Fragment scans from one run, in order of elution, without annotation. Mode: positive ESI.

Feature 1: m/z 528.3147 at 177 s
197.1285	8
271.1769	10
336.2033	9
353.2298	8
354.2143	10
371.2405	70
372.2436	8
484.3246	100
485.3278	16
528.3146	33

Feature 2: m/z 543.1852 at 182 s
243.0879	20
244.0958	100
361.1510	31
371.1006	20
424.0908	38
440.1096	35
441.1172	63
442.1003	62
458.1202	51
459.1276	77

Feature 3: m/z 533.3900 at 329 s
132.1020	7
176.0660	8
187.1443	8
215.1393	13
228.1961	43
233.1498	100
256.1909	28
470.3230	16
488.2709	10
489.2743	12

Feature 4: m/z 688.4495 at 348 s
187.1443	16
215.1393	9
219.1342	18
228.1961	32
256.1909	32
302.1713	9
339.2282	100
340.2315	11
357.2387	22
452.3123	13

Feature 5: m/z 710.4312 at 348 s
464.3101	1
492.3047	1
536.2930	1
579.3376	3
597.3475	31
598.3506	5
610.3444	1
666.4045	1
692.4213	3
710.4317	100

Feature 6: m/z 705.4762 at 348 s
187.1443	13
219.1343	19
228.1961	19
256.1910	27
302.1714	9
339.2283	100
340.2317	11
357.2388	24
424.3176	9
452.3124	29

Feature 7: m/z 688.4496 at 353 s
187.1442	14
215.1393	12
219.1341	20
228.1960	35
256.1909	36
302.1712	11
339.2281	100
340.2313	12
357.2386	23
452.3122	15

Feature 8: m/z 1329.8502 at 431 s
219.1341	20
228.1963	20
256.1912	19
284.1608	19
302.1716	20
311.1969	100
339.2282	100
396.2864	18
424.2810	44
452.3123	48

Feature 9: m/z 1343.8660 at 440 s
228.1961	19
256.1910	18
284.1608	9
339.2283	100
357.2388	13
424.3173	11
438.2966	8
452.3123	36
539.3445	10
557.3552	8

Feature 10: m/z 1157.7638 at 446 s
228.1962	34
233.1498	56
256.1909	41
328.2233	40
339.2281	100
357.2388	30
415.2554	59
433.2659	35
452.3123	42
470.3229	59

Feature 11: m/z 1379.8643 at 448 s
123.0810	3
536.2943	3
579.3361	10
597.3478	9
692.4211	51
693.4240	3
710.4316	59
711.4365	8
1266.7825	8
1379.8629	100

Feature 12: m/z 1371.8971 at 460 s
219.1341	8
228.1963	16
256.1909	15
284.1605	9
339.2282	100
357.2388	12
424.3175	14
452.3123	39
470.3232	8
539.3442	11

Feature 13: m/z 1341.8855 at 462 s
219.1341	27
228.1962	20
256.1908	26
284.1606	27
323.2333	93
339.2283	100
408.3221	32
415.2547	21
436.3173	37
452.3120	53

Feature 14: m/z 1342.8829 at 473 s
219.1342	9
228.1963	19
256.1908	13
339.2284	100
424.3173	15
438.2967	12
452.3127	29
539.3442	11
557.3554	12
1070.6747	12

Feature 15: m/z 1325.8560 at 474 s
219.1342	7
228.1961	25
256.1909	13
339.2283	100
424.3175	16
438.2968	11
452.3123	27
521.3336	6
539.3443	12
557.3552	7

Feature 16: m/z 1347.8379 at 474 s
579.3380	5
678.4059	19
678.4597	2
692.4219	20
692.4772	2
693.4266	3
1234.7473	1
1247.7478	2
1329.8204	2
1347.8379	100

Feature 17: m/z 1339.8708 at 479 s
219.1342	9
228.1960	23
256.1909	11
339.2281	100
397.2451	8
415.2555	8
424.3173	22
452.3123	32
539.3442	14
557.3550	9

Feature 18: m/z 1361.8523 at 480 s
339.2282	1
340.2317	1
579.3372	7
674.4101	1
692.4214	38
693.4249	4
1248.7675	3
1261.7675	1
1343.8402	2
1361.8531	100

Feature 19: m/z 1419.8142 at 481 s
108.9462	5
497.2999	4
579.3378	5
692.4190	15
714.4031	11
1208.0276	5
1361.8527	100
1362.8501	24
1383.8008	5
1394.2281	5

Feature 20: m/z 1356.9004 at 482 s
228.1959	24
256.1914	13
339.2284	100
415.2556	12
424.3183	25
452.3124	47
539.3442	18
557.3544	13
615.3721	13
1084.6808	13

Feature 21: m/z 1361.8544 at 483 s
184.1540	3
575.6194	4
579.3371	8
692.4225	38
703.9086	4
781.2708	4
849.0739	4
969.0172	3
1277.1554	4
1361.8518	100

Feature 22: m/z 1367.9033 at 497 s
219.1343	25
228.1961	25
256.1909	17
256.2272	24
339.2284	98
367.2599	100
424.3169	26
452.3121	29
452.3483	27
480.3434	34

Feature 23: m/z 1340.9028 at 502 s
219.1342	22
228.1961	20
323.2333	82
339.2281	100
408.3224	26
415.2565	17
424.3171	22
436.3173	38
452.3121	46
523.3502	19

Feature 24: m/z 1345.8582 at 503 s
563.3427	4
579.3370	5
676.4262	17
677.4332	2
692.4217	22
693.4260	3
1232.7736	4
1245.7687	1
1327.8480	2
1345.8585	100

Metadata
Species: Collimonas sp. OK412
Mass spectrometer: Q Exactive
Medium: R2A
Material: culture supernatant
Strain: Collimonas sp. OK412
Extract: methanol-water (1:1)
Method: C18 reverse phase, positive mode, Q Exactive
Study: Populus trees 153 microbial isolates
Keywords: Populus tree, Plant-microbiome
